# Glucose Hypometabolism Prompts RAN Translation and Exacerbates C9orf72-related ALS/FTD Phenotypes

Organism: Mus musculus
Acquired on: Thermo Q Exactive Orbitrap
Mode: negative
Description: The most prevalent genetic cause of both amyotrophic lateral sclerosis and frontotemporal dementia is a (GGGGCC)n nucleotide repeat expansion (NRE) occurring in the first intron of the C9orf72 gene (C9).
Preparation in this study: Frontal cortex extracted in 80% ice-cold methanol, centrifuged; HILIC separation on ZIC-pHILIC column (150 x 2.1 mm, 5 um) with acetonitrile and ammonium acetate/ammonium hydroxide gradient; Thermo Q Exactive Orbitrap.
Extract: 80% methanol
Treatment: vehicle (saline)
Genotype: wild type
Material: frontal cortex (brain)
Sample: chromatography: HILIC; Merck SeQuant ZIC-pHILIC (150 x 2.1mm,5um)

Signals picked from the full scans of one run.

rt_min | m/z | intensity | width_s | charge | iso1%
9.68 | 152.002 | 2.4e4 | 8 | - | -
9.68 | 284.110 | 2.4e4 | 14 | - | -
9.70 | 360.010 | 1.4e5 | 19 | - | -
9.70 | 110.036 | 1.3e5 | 55 | - | -
9.70 | 220.082 | 7.5e4 | 12 | - | -
9.70 | 130.014 | 5.9e4 | 85 | - | -
9.70 | 188.020 | 5.2e4 | 31 | - | -
9.70 | 168.030 | 2.8e4 | 128 | - | -
9.70 | 172.025 | 2.2e4 | 28 | - | -
9.70 | 138.031 | 2.1e4 | 74 | - | -
9.70 | 191.039 | 1.9e4 | 8 | - | -
9.72 | 306.100 | 8.0e4 | 11 | - | -
9.72 | 545.252 | 6.4e4 | 22 | - | -
9.72 | 248.071 | 5.7e4 | 16 | - | -
9.72 | 369.109 | 3.9e4 | 13 | - | -
9.72 | 305.103 | 2.8e4 | 6 | - | -
9.72 | 339.109 | 2.3e4 | 6 | - | -
9.72 | 169.050 | 2.1e4 | 11 | - | -
9.74 | 309.094 | 2.8e5 | 11 | 1 | 16
9.74 | 125.018 | 2.6e5 | 13 | - | -
9.74 | 228.081 | 1.9e5 | 13 | - | -
9.74 | 118.054 | 8.4e4 | 12 | - | -
9.74 | 379.068 | 7.9e4 | 13 | - | -
9.74 | 302.055 | 5.5e4 | 12 | - | -
9.74 | 361.091 | 4.2e4 | 6 | - | -
9.74 | 136.007 | 4.2e4 | 12 | - | -
9.74 | 698.303 | 2.5e4 | 6 | - | -
9.74 | 138.056 | 2.2e4 | 6 | - | -
9.76 | 189.040 | 2.7e5 | 10 | - | -
9.76 | 161.056 | 2.5e5 | 11 | - | -
9.76 | 214.039 | 8.2e4 | 11 | - | -
9.76 | 72.993 | 8.0e4 | 87 | - | -
9.76 | 237.124 | 7.5e4 | 67 | - | -
9.76 | 169.007 | 3.3e4 | 10 | - | -
9.76 | 238.050 | 3.2e4 | 13 | - | -
9.76 | 98.007 | 2.9e4 | 10 | - | -
9.76 | 144.038 | 2.7e4 | 19 | - | -
9.76 | 249.120 | 2.6e4 | 12 | - | -
9.76 | 134.025 | 2.5e4 | 72 | - | -
9.76 | 87.045 | 2.4e4 | 72 | - | -
